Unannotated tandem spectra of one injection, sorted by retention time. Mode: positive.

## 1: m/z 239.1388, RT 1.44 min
{239.1383, 1000}
{194.1551, 44}
{197.8078, 42}
{233.1614, 23}

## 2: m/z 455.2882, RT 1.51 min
{239.1392, 1000}
{240.1372, 238}
{169.0468, 80}
{240.7621, 62}
{302.7136, 22}
{239.2741, 22}
{327.1251, 21}
{366.6621, 19}
{348.7561, 19}

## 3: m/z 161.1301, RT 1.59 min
{102.0919, 1000}
{161.1266, 343}
{119.1159, 265}
{114.0952, 100}
{128.1067, 92}
{102.1216, 81}
{106.8971, 38}
{102.1329, 29}
{106.9114, 22}
{103.8893, 15}

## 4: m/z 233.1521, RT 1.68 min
{177.1259, 1000}
{233.1498, 916}
{100.0774, 770}
{191.1402, 586}
{135.1145, 279}
{102.0942, 164}
{114.0913, 119}
{191.1656, 89}
{158.1383, 81}
{177.0972, 58}
{177.1659, 57}
{100.1185, 41}
{101.0800, 36}
{176.8449, 33}
{230.2200, 32}
{184.9619, 28}
{191.1992, 24}
{178.1871, 23}
{177.1898, 21}
{136.8819, 17}
{136.8487, 11}
{190.9009, 10}

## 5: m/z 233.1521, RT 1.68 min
{102.0937, 1000}
{100.0766, 117}
{102.4690, 104}
{102.3308, 85}
{103.4641, 61}
{102.1446, 28}
{144.1004, 23}

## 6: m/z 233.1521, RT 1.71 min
{102.0916, 1000}
{135.1151, 385}
{100.0764, 337}
{177.1239, 253}
{101.0774, 165}
{191.1386, 56}
{135.1430, 36}
{102.1382, 36}
{101.1224, 20}

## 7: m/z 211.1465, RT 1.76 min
{154.0745, 1000}
{139.1324, 511}
{108.0818, 305}
{154.1004, 126}

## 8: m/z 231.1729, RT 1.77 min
{175.1450, 1000}
{102.0935, 383}
{102.1065, 242}
{142.1197, 179}
{161.1238, 80}
{142.1550, 40}
{161.1393, 32}
{102.1343, 29}
{175.1948, 29}

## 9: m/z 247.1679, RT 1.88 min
{191.1418, 1000}
{247.1682, 763}
{100.0770, 590}
{135.1125, 261}
{102.0924, 94}
{192.1385, 77}
{191.1184, 71}
{191.2266, 42}
{191.1951, 24}
{135.1435, 23}
{190.0605, 19}
{192.8518, 12}

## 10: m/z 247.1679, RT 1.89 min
{102.0922, 1000}
{135.1127, 405}
{100.0771, 277}
{159.1215, 42}
{231.1102, 31}
{191.1366, 22}
{170.9829, 20}
{120.0792, 15}
{100.1161, 11}

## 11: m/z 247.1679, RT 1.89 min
{102.0917, 1000}
{121.0667, 338}
{147.0956, 213}
{217.9798, 66}
{102.1235, 64}
{101.9723, 32}
{121.0922, 29}

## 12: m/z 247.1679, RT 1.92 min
{102.0925, 1000}
{135.1135, 606}
{100.0982, 251}
{100.0742, 168}
{191.1376, 145}
{118.9889, 134}
{190.0919, 81}
{102.1359, 34}
{135.1692, 15}

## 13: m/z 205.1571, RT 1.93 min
{205.1577, 1000}
{118.1234, 987}
{118.0740, 83}

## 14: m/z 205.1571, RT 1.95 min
{118.1235, 1000}
{205.1559, 636}
{118.1488, 116}
{118.0919, 113}
{131.0716, 53}
{131.1341, 34}

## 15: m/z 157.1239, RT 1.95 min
{157.1250, 1000}
{100.1144, 156}
{139.1158, 75}
{139.4299, 21}
{100.2543, 20}

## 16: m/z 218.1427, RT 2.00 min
{150.0806, 1000}
{162.0809, 793}
{218.1414, 386}
{150.1141, 90}
{148.0995, 51}
{150.1301, 39}
{150.1727, 34}
{149.8912, 12}
{172.9953, 10}

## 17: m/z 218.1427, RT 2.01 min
{106.0394, 1000}
{103.0509, 577}
{131.0653, 405}
{130.0661, 388}
{103.0715, 160}
{106.0612, 138}
{103.0928, 88}
{106.0900, 58}
{123.0710, 45}

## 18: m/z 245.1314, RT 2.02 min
{120.0814, 1000}
{103.0562, 639}
{154.0744, 343}
{153.0665, 333}
{105.0672, 205}
{172.1107, 155}
{112.0282, 152}
{137.0682, 98}
{126.0465, 53}
{112.0448, 46}
{126.1185, 43}
{194.9171, 43}
{168.7955, 35}
{227.9100, 32}
{166.2073, 32}
{103.0958, 22}
{120.1303, 22}
{153.1249, 19}

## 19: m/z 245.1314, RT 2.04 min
{120.0817, 1000}
{103.0555, 709}
{154.0720, 342}
{126.0406, 153}
{104.0474, 96}
{154.0975, 64}
{153.1852, 52}
{103.0961, 37}
{200.0219, 37}
{156.0799, 36}
{106.0067, 28}

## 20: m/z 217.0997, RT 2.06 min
{158.0607, 1000}
{162.0761, 840}
{130.0641, 443}
{118.0424, 361}
{150.0798, 314}
{129.9969, 252}
{162.1279, 121}

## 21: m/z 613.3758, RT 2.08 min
{613.3738, 1000}
{158.1187, 888}
{116.1074, 237}
{159.1228, 122}
{113.0636, 116}
{158.1657, 33}
{146.1783, 26}
{611.0431, 20}
{116.1429, 18}
{424.8535, 16}
{609.7063, 14}
{148.0692, 12}

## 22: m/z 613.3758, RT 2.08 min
{158.1186, 1000}
{613.3744, 225}
{116.0702, 196}
{116.1053, 152}
{420.2144, 75}
{113.0596, 64}
{158.1805, 22}
{116.1518, 20}
{158.2086, 19}
{158.8438, 18}
{418.0315, 18}
{420.2893, 17}
{609.8968, 15}

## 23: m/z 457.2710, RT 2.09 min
{257.1514, 1000}
{201.1245, 553}
{457.2687, 296}
{347.1918, 127}
{202.1333, 48}
{257.2993, 33}
{257.2480, 13}
{241.0970, 12}
{201.1990, 11}
{170.8509, 10}

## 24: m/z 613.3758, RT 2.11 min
{613.3738, 1000}
{158.1185, 282}
{116.1035, 87}
{159.1178, 53}
{610.6346, 16}
{269.0457, 8}
{486.7604, 8}
{491.5229, 7}

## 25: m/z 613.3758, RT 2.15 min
{613.3743, 1000}
{158.1174, 791}
{609.9813, 77}
{217.0324, 24}
{433.0692, 19}
{152.1564, 17}
{253.1578, 17}

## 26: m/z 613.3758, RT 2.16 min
{158.1186, 1000}
{116.1049, 575}
{613.3764, 524}
{116.0716, 521}
{176.1296, 130}
{164.1056, 88}
{116.1516, 67}
{158.1949, 58}
{245.2971, 51}
{576.9669, 37}
{383.0388, 22}
{443.0466, 18}

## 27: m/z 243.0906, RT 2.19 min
{103.0556, 1000}
{170.0729, 551}
{145.0772, 458}
{116.0520, 448}
{118.0676, 406}
{130.0663, 369}
{198.0671, 274}
{172.0908, 271}
{143.0605, 121}
{153.0435, 118}
{102.0463, 79}
{199.0659, 77}
{157.0682, 64}
{104.0554, 57}
{103.0852, 47}
{198.2152, 44}
{158.0471, 35}
{199.2013, 33}
{128.0499, 31}
{116.0833, 27}
{156.0788, 26}
{170.1112, 25}
{157.0945, 25}
{198.1217, 24}
{170.1794, 22}
{130.1068, 16}

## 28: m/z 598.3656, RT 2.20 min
{598.3649, 1000}
{158.1165, 583}
{405.2392, 22}
{116.1084, 18}
{308.6700, 12}
{594.3690, 9}
{401.7865, 9}
{362.1850, 7}
{136.1542, 7}

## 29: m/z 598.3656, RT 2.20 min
{158.1182, 1000}
{116.1091, 267}
{598.3604, 169}
{539.2982, 50}
{113.0603, 32}
{116.0668, 18}
{158.8219, 10}
{113.0860, 10}

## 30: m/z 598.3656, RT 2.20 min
{158.1186, 1000}
{116.0717, 547}
{117.0731, 220}
{158.1431, 124}
{114.0884, 100}
{158.1604, 46}
{258.8498, 38}
{116.1104, 36}
{525.3361, 13}
{117.1437, 13}

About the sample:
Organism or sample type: Salinispora mooreana
Instrument: 6520 Quadrupole Time-of-Flight LC/MS
Preparation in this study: Cultures grown in A1 medium, extracted with ethyl acetate at day 7 and 12; LC-MS on an Agilent 6520 Q-TOF, positive ionization.
Study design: Twenty-one Salinispora strains were grown in A1 medium in triplicate and extracted with ethyl acetate after 7 and 12 days of culture. The study profiles chemical diversity (chemotyping) across species and strains, with medium blanks as controls.
Medium: A1 medium
Time: day 12
Setting: isolation site: Palau
Strain: CNS_237
Extract: ethyl acetate
Study: Salinispora chemotyping project
